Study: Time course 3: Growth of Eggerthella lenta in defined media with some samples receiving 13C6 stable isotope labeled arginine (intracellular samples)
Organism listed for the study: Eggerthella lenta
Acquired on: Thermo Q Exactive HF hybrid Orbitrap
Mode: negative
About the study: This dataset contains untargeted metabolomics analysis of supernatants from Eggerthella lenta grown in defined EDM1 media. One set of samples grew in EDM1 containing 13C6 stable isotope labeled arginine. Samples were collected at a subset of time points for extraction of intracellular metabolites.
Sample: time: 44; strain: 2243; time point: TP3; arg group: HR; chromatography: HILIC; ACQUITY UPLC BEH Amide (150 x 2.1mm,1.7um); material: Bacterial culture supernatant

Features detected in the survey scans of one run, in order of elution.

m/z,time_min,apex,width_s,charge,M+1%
247.034,8.61,3.8e4,5,-,-
307.998,8.61,3.5e4,8,-,-
160.971,8.61,1.9e4,4,-,-
200.023,8.61,1.8e4,5,-,-
366.961,8.61,1.7e4,4,-,-
277.921,8.61,1.7e4,3,-,-
299.964,8.61,1.5e4,5,-,-
61.241,8.61,1.5e4,4,-,-
104.335,8.62,3.4e4,4,-,-
181.093,8.62,3.2e4,6,-,-
259.995,8.62,3.2e4,5,-,-
382.021,8.62,3.0e4,3,-,-
438.028,8.62,2.9e4,5,-,-
264.998,8.62,2.7e4,4,-,-
246.962,8.62,2.6e4,5,-,-
504.015,8.62,2.1e4,5,-,-
165.019,8.62,1.7e4,6,-,-
359.968,8.62,1.5e4,5,-,-
201.934,8.62,1.5e4,6,-,-
89.024,8.63,1.8e5,10,-,-
161.994,8.63,1.1e5,8,-,-
223.994,8.63,9.0e4,7,-,-
240.010,8.63,8.8e4,8,-,-
298.974,8.63,8.7e4,6,-,-
231.997,8.63,7.6e4,10,-,-
193.931,8.63,5.4e4,7,-,-
231.945,8.63,4.9e4,13,-,-
187.958,8.63,3.8e4,6,-,-
163.991,8.63,3.6e4,8,-,-
330.985,8.63,3.3e4,6,-,-
291.982,8.63,2.8e4,7,-,-
300.972,8.63,2.7e4,6,-,-
91.007,8.63,2.4e4,18,-,-
198.958,8.63,2.1e4,5,-,-
229.908,8.63,2.1e4,7,-,-
184.963,8.63,2.0e4,6,-,-
274.974,8.63,1.8e4,6,-,-
100.935,8.63,1.7e4,4,-,-
126.031,8.63,1.6e4,12,-,-
398.972,8.63,1.6e4,4,-,-
324.986,8.63,1.5e4,5,-,-
163.025,8.63,1.5e4,8,-,-
187.989,8.63,1.5e4,14,-,-
327.994,8.63,1.5e4,6,-,-
243.953,8.64,6.5e4,8,-,-
91.020,8.64,5.3e4,6,-,-
312.951,8.64,3.5e4,8,-,-
61.998,8.64,3.1e4,13,-,-
258.979,8.64,3.1e4,6,-,-
148.970,8.64,2.3e4,4,-,-
195.928,8.64,1.6e4,6,-,-
325.993,8.64,1.5e4,6,-,-
115.944,8.65,3.3e4,11,-,-
88.040,8.65,3.0e4,45,-,-
249.966,8.65,2.7e4,9,-,-
245.076,8.65,1.7e4,3,-,-
134.895,8.66,2.2e5,5,-,-
129.976,8.66,6.9e4,5,-,-
136.892,8.66,6.8e4,7,-,-
118.924,8.66,6.4e4,7,-,-
197.963,8.66,5.7e4,5,-,-
201.906,8.66,5.6e4,5,-,-
161.914,8.66,3.8e4,5,-,-
140.986,8.66,3.7e4,11,-,-
316.910,8.66,2.9e4,4,-,-
221.903,8.66,2.9e4,7,-,-
121.944,8.66,2.4e4,4,-,-
135.895,8.66,2.3e4,5,-,-
271.948,8.66,2.2e4,4,-,-
317.953,8.66,2.0e4,3,-,-
91.000,8.66,2.0e4,6,-,-
61.987,8.66,2.0e4,5,-,-
102.957,8.66,1.8e4,3,-,-
196.895,8.66,1.8e4,7,-,-
165.075,8.66,1.7e4,13,-,-
194.924,8.66,1.6e4,7,-,-
251.966,8.66,1.5e4,3,-,-
231.906,8.66,1.5e4,7,-,-
213.880,8.68,1.3e5,4,-,-
163.897,8.68,7.1e4,6,-,-
273.891,8.68,6.7e4,4,-,-
177.903,8.68,5.9e4,4,-,-
223.909,8.68,5.6e4,4,-,-
215.877,8.68,5.1e4,4,-,-
90.988,8.68,4.8e4,5,-,-
61.980,8.68,3.1e4,11,-,-
181.947,8.68,2.8e4,7,-,-
116.906,8.68,2.7e4,12,-,-
214.880,8.68,2.6e4,4,-,-
165.895,8.68,2.6e4,5,-,-
258.916,8.68,2.0e4,4,-,-
153.869,8.68,2.0e4,4,-,-
240.871,8.68,1.8e4,5,-,-
192.900,8.68,1.8e4,4,-,-
144.892,8.68,1.7e4,5,-,-
115.926,8.68,1.7e4,4,-,-
178.903,8.68,1.7e4,3,-,-
180.973,8.68,1.6e4,4,-,-
128.010,8.68,1.5e4,4,-,-
273.071,8.69,5.2e4,3,-,-
274.074,8.69,3.3e4,3,-,-
171.947,8.69,2.6e4,7,-,-
119.908,8.69,2.1e4,4,-,-
159.939,8.69,1.7e4,6,-,-
257.857,8.69,1.6e4,4,-,-
212.020,8.69,1.5e4,6,-,-
231.024,8.70,2.0e5,4,-,-
232.027,8.70,1.3e5,4,-,-
214.033,8.70,1.1e5,4,-,-
215.037,8.70,8.1e4,4,-,-
160.936,8.70,6.7e4,6,-,-
266.005,8.70,5.7e4,3,-,-
231.869,8.70,5.3e4,9,-,-
390.871,8.70,5.3e4,17,-,-
236.015,8.70,5.1e4,3,-,-
168.028,8.70,5.0e4,4,-,-
231.943,8.70,4.3e4,12,-,-
216.854,8.70,4.2e4,11,-,-
169.031,8.70,4.1e4,3,-,-
148.050,8.70,3.8e4,3,-,-
237.019,8.70,3.3e4,3,-,-
204.005,8.70,3.0e4,3,-,-
151.063,8.70,2.9e4,3,-,-
305.008,8.70,2.8e4,3,-,-
161.046,8.70,2.6e4,27,-,-
249.922,8.70,2.6e4,7,-,-
205.008,8.70,2.3e4,3,-,-
204.932,8.70,2.3e4,6,-,-
253.006,8.70,2.0e4,3,-,-
143.916,8.70,1.9e4,7,-,-
128.072,8.70,1.8e4,11,-,-
212.133,8.70,1.6e4,37,-,-
129.039,8.71,2.2e5,4,-,-
246.975,8.71,1.9e5,3,-,-
286.974,8.71,1.8e5,3,-,-
201.981,8.71,1.4e5,3,-,-
103.059,8.71,1.3e5,4,-,-
287.978,8.71,1.1e5,3,-,-
317.088,8.71,1.0e5,3,-,-
285.964,8.71,4.8e4,4,-,-
229.973,8.71,2.7e4,7,-,-
171.911,8.71,2.7e4,6,-,-
267.953,8.71,1.8e4,11,-,-
117.043,8.71,1.7e4,4,-,-
128.062,8.71,1.5e4,11,-,-
238.913,8.71,1.5e4,4,-,-
327.162,8.74,2.1e5,2,-,-
231.865,8.74,5.4e4,5,-,-
147.927,8.74,2.2e4,7,-,-
391.872,8.74,1.5e4,13,-,-
101.934,8.77,1.7e5,11,-,-
235.041,8.77,1.6e5,7,-,-
137.096,8.77,1.5e5,4,-,-
132.923,8.77,1.3e5,4,-,-
179.429,8.77,1.0e5,3,-,-
138.104,8.77,9.8e4,4,-,-
180.792,8.77,9.3e4,3,-,-
90.307,8.77,8.9e4,5,-,-
363.229,8.77,8.5e4,5,-,-
90.056,8.77,4.2e4,5,-,-
119.073,8.77,4.2e4,5,-,-
183.099,8.77,3.5e4,5,-,-
358.214,8.77,3.1e4,5,-,-
90.057,8.77,2.9e4,5,-,-
212.014,8.77,2.9e4,7,-,-
191.020,8.77,2.7e4,10,-,-
349.184,8.77,2.6e4,5,-,-
135.030,8.78,2.2e5,12,-,-
130.051,8.78,1.8e5,13,-,-
362.221,8.78,1.7e5,5,-,-
102.020,8.78,1.4e5,46,-,-
294.102,8.78,1.4e5,7,-,-
354.201,8.78,1.4e5,5,-,-
226.114,8.78,7.7e4,4,-,-
90.308,8.78,6.4e4,5,-,-
162.079,8.78,4.5e4,4,-,-
133.067,8.78,3.7e4,45,-,-
216.027,8.78,3.5e4,7,-,-
115.923,8.78,3.3e4,5,-,-
278.040,8.78,2.8e4,5,-,-
134.093,8.78,2.6e4,4,-,-
98.949,8.78,2.3e4,19,-,-
234.037,8.78,2.2e4,7,-,-
91.020,8.79,6.4e4,24,-,-
279.031,8.79,4.6e4,10,-,-
144.927,8.79,2.9e4,5,-,-
213.073,8.79,2.2e4,10,-,-
595.257,8.80,4.3e4,7,-,-
399.181,8.80,3.0e4,3,-,-
382.203,8.81,2.1e5,7,-,-
129.936,8.81,1.5e5,11,-,-
596.260,8.81,9.6e4,7,-,-
377.187,8.81,6.0e4,7,-,-
366.039,8.81,5.2e4,7,-,-
378.190,8.81,3.1e4,7,-,-
265.125,8.81,2.5e4,7,-,-
188.888,8.81,2.0e4,6,-,-
137.024,8.81,1.9e4,10,-,-
278.086,8.82,2.1e5,5,-,-
111.020,8.82,1.7e5,71,-,-
216.085,8.82,1.6e5,10,-,-
242.101,8.82,1.4e5,10,-,-
522.225,8.82,1.3e5,4,-,-
174.926,8.82,9.2e4,11,-,-
586.305,8.82,4.8e4,7,-,-
165.041,8.82,4.8e4,15,-,-
237.084,8.82,4.3e4,10,-,-
343.996,8.82,2.6e4,3,-,-
585.301,8.82,2.5e4,3,-,-
231.918,8.82,2.5e4,9,-,-
117.042,8.82,2.1e4,11,-,-
203.937,8.82,2.0e4,9,-,-
481.184,8.82,2.0e4,2,-,-
238.088,8.82,1.9e4,4,-,-
212.131,8.82,1.7e4,27,-,-
128.062,8.82,1.7e4,17,-,-
365.048,8.82,1.6e4,3,-,-
265.086,8.84,1.1e5,9,-,-
300.068,8.84,7.0e4,11,-,-
263.031,8.84,6.0e4,6,-,-
326.039,8.84,5.3e4,18,-,-
461.150,8.84,5.0e4,6,-,-
238.067,8.84,5.0e4,9,-,-
218.082,8.84,4.6e4,9,-,-
171.932,8.84,4.6e4,16,-,-
320.027,8.84,4.5e4,8,-,-
231.997,8.84,4.5e4,10,-,-
277.082,8.84,4.0e4,8,-,-
215.082,8.84,2.5e4,10,-,-
123.009,8.84,2.5e4,35,-,-
143.952,8.84,2.0e4,8,-,-
264.083,8.84,1.9e4,9,-,-
460.146,8.84,1.8e4,5,-,-
506.147,8.84,1.6e4,3,-,-
391.871,8.84,1.6e4,2,-,-
244.963,8.84,1.5e4,5,-,-
451.194,8.85,3.0e4,6,-,-
451.121,8.86,2.1e4,6,-,-
147.927,8.87,2.6e4,10,-,-
175.925,8.87,2.5e4,12,-,-
146.928,8.87,1.9e4,18,-,-
179.056,8.87,1.8e4,7,-,-
91.000,8.87,1.7e4,7,-,-
242.076,8.87,1.7e4,9,-,-
377.086,8.89,1.2e5,4,1,13
455.103,8.89,6.6e4,4,-,-
118.924,8.89,6.4e4,22,-,-
341.109,8.89,3.5e4,4,-,-
161.046,8.89,3.4e4,9,-,-
100.926,8.89,3.2e4,23,-,-
459.046,8.89,2.7e4,4,-,-
189.940,8.89,2.1e4,8,-,-
439.087,8.89,2.0e4,4,-,-
590.213,8.89,1.8e4,3,-,-
293.176,8.89,1.6e4,22,-,-
163.897,8.90,7.8e4,21,-,-
202.929,8.90,4.7e4,23,-,-
394.027,8.90,2.3e4,16,-,-
240.871,8.90,1.7e4,19,-,-
240.065,8.90,1.5e4,9,-,-
130.051,8.91,1.5e5,3,-,-
248.922,8.91,1.3e5,22,1,13
316.084,8.91,6.4e4,11,-,-
247.093,8.91,4.4e4,9,-,-
192.900,8.91,2.4e4,20,-,-
384.071,8.91,2.1e4,12,-,-
119.908,8.91,2.1e4,22,-,-
172.023,8.91,1.9e4,14,-,-
225.898,8.91,1.5e4,20,-,-
97.931,8.91,1.5e4,22,-,-
89.025,8.92,1.9e5,7,-,-
111.020,8.92,1.5e5,10,-,-
167.997,8.92,9.4e4,5,-,-
223.909,8.92,6.0e4,21,-,-
273.891,8.92,5.8e4,16,-,-
209.163,8.92,3.8e4,4,-,-
299.919,8.92,3.5e4,21,-,-
171.947,8.92,3.1e4,21,-,-
128.960,8.92,3.0e4,26,-,-
91.001,8.92,2.7e4,10,-,-
118.933,8.92,1.9e4,24,-,-
189.013,8.92,1.9e4,6,-,-
160.936,8.94,7.0e4,23,-,-
165.894,8.94,3.1e4,20,-,-
224.909,8.94,1.7e4,5,-,-
143.916,8.94,1.7e4,21,-,-
204.932,8.94,1.5e4,12,-,-
130.051,8.95,1.6e5,4,-,-
104.035,8.95,1.2e5,20,-,-
114.934,8.95,8.0e4,25,-,-
102.949,8.95,3.2e4,24,-,-
225.166,8.95,2.7e4,3,-,-
316.909,8.95,2.1e4,14,-,-
113.926,8.96,1.3e5,24,-,-
115.897,8.96,4.1e4,13,-,-
61.979,8.96,3.2e4,23,-,-
116.905,8.96,2.6e4,24,-,-
178.903,8.96,1.9e4,19,-,-
112.963,8.96,1.7e4,22,-,-
94.981,8.96,1.7e4,18,-,-
129.976,8.98,1.4e5,7,-,-
132.868,8.98,5.5e4,21,-,-
121.944,8.98,2.3e4,18,-,-
220.008,8.98,1.5e4,11,-,-
194.906,9.00,2.2e5,20,-,-
177.903,9.00,9.0e4,20,-,-
118.927,9.00,4.3e4,26,-,-
195.906,9.00,4.1e4,19,-,-
135.895,9.00,2.8e4,19,-,-
285.909,9.00,2.0e4,21,-,-
136.892,9.01,7.0e4,21,-,-
197.963,9.01,5.0e4,18,-,-
102.957,9.01,2.7e4,18,-,-
170.833,9.01,2.3e4,13,-,-
117.925,9.01,2.3e4,24,-,-
100.953,9.01,1.5e4,15,-,-
134.865,9.02,4.5e4,20,-,-
294.831,9.02,1.9e4,18,-,-
335.891,9.02,1.7e4,19,-,-
180.900,9.04,2.4e4,18,-,-
148.970,9.04,1.9e4,17,-,-
324.032,9.05,1.0e5,5,-,-
323.029,9.05,9.8e4,5,-,-
325.036,9.05,5.1e4,5,-,-
146.998,9.05,2.0e4,18,-,-
61.980,9.05,1.8e4,11,-,-
146.935,9.05,1.5e4,8,-,-
392.020,9.05,1.5e4,5,-,-
220.151,9.06,4.5e4,4,-,-
91.021,9.06,3.8e4,7,-,-
115.945,9.06,3.2e4,5,-,-
111.020,9.07,1.4e5,6,-,-
129.976,9.07,1.3e5,12,-,-
215.877,9.07,7.6e4,18,-,-
119.947,9.07,6.4e4,18,-,-
201.906,9.07,6.0e4,18,-,-
192.929,9.07,5.2e4,24,-,-
258.916,9.07,4.2e4,18,-,-
248.961,9.07,3.1e4,17,-,-
229.901,9.07,3.0e4,17,-,-
180.973,9.07,3.0e4,18,-,-
207.919,9.07,2.6e4,19,-,-
113.989,9.07,2.4e4,29,-,-
115.926,9.07,2.3e4,20,-,-
207.931,9.07,2.1e4,24,-,-
188.933,9.07,2.0e4,23,-,-
159.939,9.07,1.9e4,22,-,-
162.839,9.07,1.7e4,17,-,-
136.863,9.07,1.7e4,17,-,-
153.869,9.08,4.0e4,18,-,-
255.822,9.08,3.4e4,15,-,-
326.904,9.08,3.3e4,18,-,-
146.933,9.08,2.2e4,13,-,-
194.924,9.08,1.8e4,33,-,-
160.842,9.08,1.7e4,18,-,-
316.948,9.08,1.6e4,15,-,-
212.017,9.08,1.5e4,15,-,-
187.861,9.10,2.3e4,15,-,-
257.819,9.11,3.6e4,13,-,-
184.916,9.11,2.4e4,20,-,-
165.075,9.11,2.2e4,8,-,-
283.210,9.11,2.1e4,4,-,-
115.898,9.12,4.1e4,7,-,-
199.851,9.12,2.7e4,20,-,-
144.892,9.12,1.8e4,12,-,-
372.031,9.14,8.2e4,5,-,-
373.034,9.14,4.9e4,4,-,-
352.044,9.14,4.2e4,4,-,-
449.974,9.14,3.2e4,4,-,-
140.986,9.14,2.5e4,5,-,-
440.019,9.14,1.9e4,4,-,-
470.008,9.14,1.8e4,4,-,-
448.026,9.14,1.8e4,6,-,-
450.977,9.14,1.7e4,4,-,-
213.880,9.15,2.0e5,18,-,-
89.025,9.15,1.8e5,11,-,-
130.051,9.15,1.5e5,6,-,-
214.880,9.15,4.7e4,18,-,-
171.911,9.15,2.9e4,23,-,-
221.903,9.15,2.2e4,21,-,-
265.851,9.15,2.1e4,17,-,-
315.834,9.15,1.8e4,16,-,-
216.877,9.15,1.7e4,16,-,-
267.848,9.15,1.7e4,18,-,-
137.036,9.15,1.7e4,25,-,-
275.880,9.15,1.5e4,19,-,-
133.034,9.17,2.7e4,8,-,-
181.947,9.19,7.0e4,5,-,-
132.030,9.19,4.4e4,6,-,-
232.944,9.19,3.4e4,11,-,-
264.882,9.19,2.8e4,14,-,-
155.866,9.19,2.0e4,18,-,-
254.927,9.19,1.6e4,11,-,-
164.957,9.20,1.6e5,14,-,-
161.914,9.20,1.0e5,3,-,-
284.916,9.20,5.0e4,2,-,-
316.854,9.20,4.7e4,2,-,-
179.892,9.20,4.4e4,4,-,-
217.854,9.20,2.3e4,4,-,-
216.929,9.21,2.1e5,6,-,-
